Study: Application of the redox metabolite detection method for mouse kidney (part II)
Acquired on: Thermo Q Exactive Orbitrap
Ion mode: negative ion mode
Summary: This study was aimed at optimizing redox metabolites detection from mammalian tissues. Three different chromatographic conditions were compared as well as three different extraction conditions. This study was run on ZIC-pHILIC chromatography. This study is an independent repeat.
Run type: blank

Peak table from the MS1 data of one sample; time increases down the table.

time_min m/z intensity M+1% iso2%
10.29 528.798 2.5e4 - -
10.29 224.165 2.5e4 - -
10.32 94.977 5.5e4 - -
10.32 172.025 5.0e4 - -
10.32 127.076 4.4e4 - -
10.32 128.997 4.0e4 - -
10.32 161.009 3.4e4 - -
10.32 227.071 3.4e4 - -
10.32 143.035 3.2e4 - -
10.32 236.870 2.6e4 - -
10.32 316.877 2.5e4 - -
10.32 440.860 2.4e4 - -
10.36 169.087 5.6e4 - -
10.36 255.900 4.9e4 - -
10.36 164.939 4.7e4 - -
10.36 312.901 4.4e4 - -
10.36 137.024 3.8e4 - -
10.36 170.082 3.6e4 - -
10.36 277.931 3.2e4 - -
10.36 354.871 3.2e4 - -
10.36 168.949 3.1e4 - -
10.36 120.972 2.9e4 - -
10.36 187.061 2.8e4 - -
10.36 356.904 2.8e4 - -
10.36 337.898 2.7e4 - -
10.36 356.861 2.7e4 - -
10.36 222.927 2.6e4 - -
10.36 85.012 2.5e4 - -
10.36 169.123 2.4e4 - -
10.39 103.040 3.5e4 - -
10.39 321.895 3.4e4 - -
10.39 111.045 3.3e4 - -
10.39 239.908 3.2e4 - -
10.39 247.912 3.2e4 - -
10.39 334.880 2.7e4 - -
10.39 431.030 2.7e4 - -
10.39 294.888 2.7e4 - -
10.39 260.918 2.7e4 - -
10.39 249.171 2.6e4 - -
10.39 359.892 2.5e4 - -
10.43 326.188 4.5e4 - -
10.43 240.888 4.0e4 - -
10.43 127.040 3.8e4 - -
10.43 157.051 3.2e4 - -
10.43 223.134 3.2e4 - -
10.43 391.908 3.1e4 - -
10.43 322.885 2.9e4 - -
10.43 72.993 2.8e4 - -
10.43 228.205 2.6e4 - -
10.47 114.936 4.5e4 - -
10.47 183.103 4.2e4 - -
10.47 311.902 3.8e4 - -
10.47 239.871 2.9e4 - -
10.47 234.158 2.9e4 - -
10.47 173.082 2.7e4 - -
10.47 408.900 2.6e4 - -
10.47 220.887 2.4e4 - -
10.50 235.904 4.7e4 - -
10.50 237.871 4.6e4 - -
10.50 220.147 4.2e4 - -
10.50 414.846 3.8e4 - -
10.50 159.066 3.7e4 - -
10.50 96.988 3.3e4 - -
10.50 86.025 3.2e4 - -
10.50 228.915 3.2e4 - -
10.50 206.937 2.7e4 - -
10.54 219.940 3.6e4 - -
10.58 185.082 5.5e4 - -
10.58 103.004 4.7e4 - -
10.58 182.931 4.0e4 - -
10.58 127.999 3.8e4 - -
10.58 110.025 3.8e4 - -
10.58 155.071 3.6e4 - -
10.58 260.880 3.5e4 - -
10.58 300.904 3.1e4 - -
10.58 338.895 2.5e4 - -
10.58 158.976 2.5e4 - -
10.61 134.961 4.4e4 - -
10.61 122.025 3.8e4 - -
10.61 368.871 3.6e4 - -
10.61 316.877 2.9e4 - -
10.61 183.103 2.9e4 - -
10.61 378.858 2.7e4 - -
10.65 256.902 3.6e4 - -
10.65 161.046 3.3e4 - -
10.65 265.164 3.1e4 - -
10.65 77.970 3.0e4 - -
10.65 308.882 2.7e4 - -
10.65 166.041 2.6e4 - -
10.65 356.862 2.6e4 - -
10.65 125.900 2.5e4 - -
10.68 255.901 4.6e4 - -
10.68 450.817 3.3e4 - -
10.68 286.912 3.1e4 - -
10.68 280.207 2.9e4 - -
10.68 432.849 2.5e4 - -
10.68 266.151 2.5e4 - -
10.68 225.150 2.5e4 - -
10.68 322.872 2.4e4 - -
10.72 145.123 5.2e4 - -
10.72 223.134 3.7e4 - -
10.72 223.076 2.8e4 - -
10.72 229.935 2.5e4 - -
10.76 234.872 4.6e4 - -
10.76 412.847 3.6e4 - -
10.76 91.040 3.2e4 - -
10.76 293.891 3.2e4 - -
10.79 434.843 5.5e4 - -
10.79 94.977 5.1e4 - -
10.79 259.921 4.7e4 - -
10.79 168.949 4.6e4 - -
10.79 173.082 3.7e4 - -
10.79 334.880 2.6e4 - -
10.79 88.988 2.5e4 - -
10.79 233.844 2.4e4 - -
10.83 213.186 4.7e4 - -
10.83 113.024 4.7e4 - -
10.83 146.966 3.1e4 - -
10.83 378.830 2.9e4 - -
10.83 394.863 2.9e4 - -
10.83 234.158 2.6e4 - -
10.83 356.904 2.5e4 - -
10.87 169.087 5.6e4 - -
10.87 182.009 4.3e4 - -
10.87 169.123 3.6e4 - -
10.87 407.902 3.5e4 - -
10.87 222.927 2.7e4 - -
10.87 127.040 2.6e4 - -
10.87 123.045 2.5e4 - -
10.87 312.011 2.5e4 - -
10.90 155.071 4.2e4 - -
10.90 183.103 3.6e4 - -
10.90 116.080 3.6e4 - -
10.90 153.092 3.0e4 - -
10.90 219.940 2.7e4 - -
10.90 316.878 2.7e4 - -
10.90 450.817 2.7e4 - -
10.90 382.859 2.6e4 - -
10.94 112.999 5.0e4 - -
10.94 92.022 4.8e4 - -
10.94 133.014 4.7e4 - -
10.94 224.916 4.3e4 - -
10.94 134.961 3.6e4 - -
10.94 207.139 3.6e4 - -
10.94 143.035 3.3e4 - -
10.94 159.066 3.0e4 - -
10.94 114.936 2.6e4 - -
10.94 429.836 2.5e4 - -
10.97 238.128 3.9e4 - -
10.97 391.909 3.3e4 - -
10.97 157.051 3.0e4 - -
10.97 227.129 2.8e4 - -
10.97 258.891 2.7e4 - -
10.97 223.076 2.7e4 - -
10.97 182.931 2.7e4 - -
10.97 141.056 2.7e4 - -
10.97 272.883 2.6e4 - -
11.01 169.087 5.4e4 - -
11.01 380.863 4.8e4 - -
11.01 370.869 4.2e4 - -
11.01 131.071 3.6e4 - -
11.01 322.862 2.9e4 - -
11.01 361.869 2.7e4 - -
11.01 111.020 2.6e4 - -
11.01 459.327 2.5e4 - -
11.05 255.900 4.0e4 - -
11.05 185.118 3.6e4 - -
11.05 378.828 2.7e4 - -
11.05 242.873 2.5e4 - -
11.08 223.028 5.3e4 - -
11.08 110.025 3.2e4 - -
11.08 187.098 3.1e4 - -
11.08 170.082 3.0e4 - -
11.08 223.134 3.0e4 - -
11.08 137.024 2.6e4 - -
11.08 96.960 2.6e4 - -
11.08 77.970 2.5e4 - -
11.08 352.866 2.5e4 - -
11.12 309.174 4.8e4 - -
11.12 410.837 3.3e4 - -
11.12 251.165 2.5e4 - -
11.16 137.036 4.7e4 - -
11.16 154.087 3.2e4 - -
11.16 159.973 2.9e4 - -
11.16 111.009 2.8e4 - -
11.16 442.834 2.7e4 - -
11.16 93.019 2.5e4 - -
11.16 291.895 2.4e4 - -
11.19 113.061 5.5e4 - -
11.19 164.939 5.5e4 - -
11.19 410.825 5.1e4 - -
11.19 117.056 4.9e4 - -
11.19 170.028 4.3e4 - -
11.19 388.833 3.5e4 - -
11.19 224.166 3.1e4 - -
11.19 111.020 3.1e4 - -
11.19 78.967 2.9e4 - -
11.19 254.906 2.8e4 - -
11.19 228.205 2.8e4 - -
11.19 428.838 2.7e4 - -
11.19 359.881 2.5e4 - -
11.19 223.918 2.4e4 - -
11.23 362.866 4.6e4 - -
11.23 141.092 3.8e4 - -
11.23 152.035 3.5e4 - -
11.23 248.927 3.4e4 - -
11.23 388.854 2.9e4 - -
11.23 114.936 2.9e4 - -
11.23 272.883 2.7e4 - -
11.27 116.035 3.6e4 - -
11.27 183.103 3.5e4 - -
11.27 169.123 3.4e4 - -
11.27 272.894 2.6e4 - -
11.27 431.031 2.6e4 - -
11.30 240.888 4.4e4 - -
11.30 150.002 3.3e4 - -
11.30 114.020 3.1e4 - -
11.30 195.906 3.0e4 - -
11.30 322.872 2.9e4 - -
11.30 206.937 2.8e4 - -
11.30 187.061 2.8e4 - -
11.30 436.829 2.7e4 - -
11.30 184.961 2.6e4 - -
11.30 330.922 2.4e4 - -
11.34 143.035 3.8e4 - -
11.34 107.050 3.7e4 - -
11.34 134.961 3.2e4 - -
11.34 466.988 2.8e4 - -
11.34 222.927 2.7e4 - -
11.37 169.087 5.2e4 - -
11.37 127.999 4.0e4 - -
11.37 187.098 3.7e4 - -
11.37 154.015 3.5e4 - -
11.37 227.071 3.0e4 - -
11.41 98.025 5.7e4 - -
11.41 127.040 3.7e4 - -
11.41 334.880 3.3e4 - -
11.41 88.040 2.7e4 - -
11.41 158.944 2.7e4 - -
11.41 410.837 2.5e4 - -
11.45 122.033 4.6e4 - -
11.45 190.919 3.5e4 - -
11.45 313.004 3.5e4 - -
11.45 168.949 3.3e4 - -
11.45 266.151 3.0e4 - -
11.45 114.020 2.8e4 - -
11.45 221.118 2.8e4 - -
11.45 354.870 2.7e4 - -
11.48 127.076 4.2e4 - -
11.48 311.902 4.0e4 - -
11.48 450.817 3.7e4 - -
11.48 223.134 3.4e4 - -
11.48 428.838 2.6e4 - -
11.52 116.080 3.8e4 - -
11.52 221.182 3.8e4 - -
11.52 173.082 3.4e4 - -
11.52 185.118 2.8e4 - -
11.52 332.875 2.5e4 - -
11.56 194.082 4.1e4 - -
11.56 96.988 3.2e4 - -
11.56 131.071 2.5e4 - -
11.59 99.045 4.9e4 - -
11.59 141.092 4.2e4 - -
11.59 199.098 3.4e4 - -
11.59 234.872 2.6e4 - -
11.59 236.870 2.5e4 - -
11.63 336.869 5.1e4 - -
11.63 150.002 4.1e4 - -
11.63 288.950 3.8e4 - -
11.63 326.188 3.6e4 - -
11.63 163.077 3.5e4 - -
11.63 103.040 3.3e4 - -
11.63 237.871 3.1e4 - -
11.63 210.932 3.0e4 - -
11.63 86.000 2.9e4 - -
11.63 340.204 2.8e4 - -
11.63 277.931 2.7e4 - -
11.63 253.144 2.5e4 - -
11.66 157.051 5.1e4 - -
11.66 141.056 3.7e4 - -
11.66 412.846 3.2e4 - -
11.66 158.976 3.0e4 - -
11.66 247.912 3.0e4 - -
11.66 438.866 2.9e4 - -
11.66 138.988 2.6e4 - -
11.66 199.134 2.5e4 - -
11.70 149.097 5.0e4 - -
11.70 376.861 4.4e4 - -
11.70 414.846 3.3e4 - -
11.70 269.249 3.2e4 - -
11.70 321.895 3.2e4 - -
11.70 228.205 3.0e4 - -
11.70 234.158 3.0e4 - -
11.70 88.040 3.0e4 - -
11.70 184.961 2.9e4 - -
11.70 298.047 2.7e4 - -
11.70 209.030 2.5e4 - -
11.70 265.164 2.5e4 - -
11.70 252.892 2.5e4 - -
11.74 210.972 3.3e4 - -
11.74 311.902 3.2e4 - -
11.74 190.919 2.9e4 - -
11.74 93.019 2.9e4 - -
11.74 348.882 2.6e4 - -
11.77 234.932 4.5e4 - -
11.77 213.186 4.4e4 - -
11.77 187.061 2.8e4 - -
11.77 306.859 2.7e4 - -
11.77 187.098 2.6e4 - -
11.77 268.908 2.5e4 - -
11.81 152.918 5.4e4 - -
11.81 258.882 5.0e4 - -
11.81 161.009 3.4e4 - -
11.81 430.819 2.7e4 - -
11.81 392.864 2.7e4 - -
11.85 154.087 3.8e4 - -
11.85 364.847 2.6e4 - -
11.85 337.898 2.6e4 - -
11.88 172.142 3.4e4 - -
11.92 192.910 5.8e4 - -
11.92 236.912 5.2e4 - -
11.92 189.041 4.1e4 - -
11.92 235.904 4.0e4 - -
11.92 380.864 4.0e4 - -
11.92 258.893 3.4e4 - -
11.92 388.834 3.1e4 - -
11.92 280.873 3.0e4 - -
11.92 227.129 3.0e4 - -
11.96 330.871 4.7e4 - -
11.96 128.997 4.3e4 - -
11.96 155.071 4.1e4 - -
11.96 332.897 3.8e4 - -
11.96 356.861 3.5e4 - -
11.96 85.013 3.1e4 - -
11.96 378.858 2.6e4 - -
11.96 210.972 2.6e4 - -
11.96 333.866 2.6e4 - -
11.96 335.902 2.6e4 - -
11.96 199.134 2.5e4 - -
11.96 282.897 2.4e4 - -
11.99 376.851 2.7e4 - -
11.99 459.327 2.5e4 - -
12.03 92.022 4.5e4 - -
12.03 332.876 3.7e4 - -
12.03 199.098 3.6e4 - -
12.03 143.035 3.5e4 - -
12.03 161.046 3.3e4 - -
12.03 309.174 3.0e4 - -
12.03 224.166 2.8e4 - -
12.03 182.956 2.5e4 - -
12.03 350.860 2.4e4 - -
12.03 671.727 2.4e4 - -
12.06 111.045 3.1e4 - -
12.06 332.897 3.1e4 - -
12.06 141.056 3.0e4 - -
12.06 173.082 2.8e4 - -
12.06 360.878 2.5e4 - -
12.10 163.076 4.1e4 - -
12.10 194.082 3.4e4 - -
12.10 334.880 2.8e4 - -
12.10 153.092 2.6e4 - -
12.14 238.870 5.2e4 - -
12.14 182.010 4.7e4 - -
12.14 288.950 4.1e4 - -
12.14 158.944 3.5e4 - -
12.14 370.869 3.3e4 - -
12.14 133.014 2.9e4 - -
12.14 293.891 2.9e4 - -
12.14 240.888 2.8e4 - -
12.14 181.959 2.6e4 - -
12.17 234.872 3.6e4 - -
12.17 382.859 3.3e4 - -
12.17 138.988 3.0e4 - -
12.17 265.164 2.9e4 - -
12.17 236.870 2.9e4 - -
12.17 260.918 2.8e4 - -
12.17 362.867 2.7e4 - -
12.17 276.901 2.5e4 - -
12.17 251.015 2.4e4 - -
12.17 277.932 2.4e4 - -
12.21 450.818 4.2e4 - -
12.21 282.911 4.0e4 - -
12.21 312.901 3.7e4 - -
12.21 77.970 3.0e4 - -
12.21 338.860 2.9e4 - -
12.21 300.904 2.9e4 - -
12.21 111.020 2.8e4 - -
12.21 277.145 2.6e4 - -
12.21 86.025 2.6e4 - -
12.25 213.186 3.9e4 - -
12.25 299.913 3.3e4 - -
12.25 157.051 3.1e4 - -
12.25 131.071 3.0e4 - -
12.28 91.040 3.8e4 - -
12.28 269.248 3.0e4 - -
12.28 432.848 2.9e4 - -
12.28 320.866 2.6e4 - -
12.28 294.912 2.6e4 - -
12.28 160.970 2.5e4 - -
12.28 92.025 2.4e4 - -
